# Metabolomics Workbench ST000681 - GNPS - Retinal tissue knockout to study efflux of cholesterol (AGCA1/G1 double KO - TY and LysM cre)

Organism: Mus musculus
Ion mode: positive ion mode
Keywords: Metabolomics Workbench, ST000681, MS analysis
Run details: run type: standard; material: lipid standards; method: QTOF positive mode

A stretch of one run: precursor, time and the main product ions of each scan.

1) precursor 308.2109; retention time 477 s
[88.115,26]
[101.060,100]
[115.078,14]
[124.084,15]
[129.087,15]
[151.095,39]
[159.063,20]
[187.094,31]
[273.129,33]
[285.022,32]
[290.186,22]
[291.172,46]
[291.239,22]
[291.259,22]

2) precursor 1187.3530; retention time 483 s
[59.063,3]
[299.062,3]
[355.073,13]
[359.029,11]
[371.102,12]
[429.089,21]
[445.122,8]
[447.095,2]
[503.107,4]
[684.205,82]
[1111.287,10]
[1146.328,100]
[1187.352,54]

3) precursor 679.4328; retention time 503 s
[313.274,4]
[327.289,4]
[341.307,3]
[399.117,3]
[455.184,5]
[511.245,52]
[567.305,21]
[579.533,86]
[581.541,12]
[614.569,8]
[618.419,3]
[623.367,23]
[635.499,84]
[679.441,100]

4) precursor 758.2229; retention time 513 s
[167.055,1]
[225.042,1]
[239.094,3]
[281.051,2]
[299.061,14]
[341.017,1]
[344.975,1]
[355.069,5]
[359.028,6]
[415.033,5]
[429.088,8]
[503.105,13]
[755.810,1]
[758.220,100]

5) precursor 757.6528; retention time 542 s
[59.063,3]
[299.061,1]
[367.244,2]
[484.376,1]
[503.119,1]
[612.870,1]
[613.895,7]
[699.479,2]
[699.510,1]
[716.461,1]
[716.495,1]
[757.646,100]

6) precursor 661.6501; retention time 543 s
[346.335,8]
[360.352,8]
[626.608,100]
[661.649,11]

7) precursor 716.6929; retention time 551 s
[59.063,28]
[581.539,4]
[680.619,18]
[696.596,48]
[716.691,100]

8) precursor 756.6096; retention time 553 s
[337.239,3]
[355.252,12]
[373.259,3]
[640.627,2]
[680.625,2]
[681.624,97]
[686.632,4]
[696.583,24]
[746.717,6]
[746.759,3]
[756.606,100]

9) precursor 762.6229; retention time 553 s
[337.241,2]
[355.252,19]
[373.264,5]
[680.618,100]
[681.624,54]
[696.583,35]
[702.599,7]
[746.705,4]
[756.606,85]
[762.618,67]

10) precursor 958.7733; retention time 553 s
[301.140,23]
[680.619,100]
[681.623,7]
[696.580,5]
[756.607,13]
[762.619,16]
[958.773,29]

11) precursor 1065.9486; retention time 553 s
[301.142,22]
[391.283,15]
[640.628,6]
[675.666,4]
[680.621,100]
[681.616,4]
[756.605,6]
[762.622,7]
[958.769,27]
[1065.936,3]

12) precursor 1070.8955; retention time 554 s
[301.141,5]
[391.283,11]
[413.266,59]
[640.627,9]
[675.669,3]
[680.621,100]
[681.627,2]
[756.606,3]
[762.626,3]
[958.763,16]
[1065.943,2]
[1070.898,61]
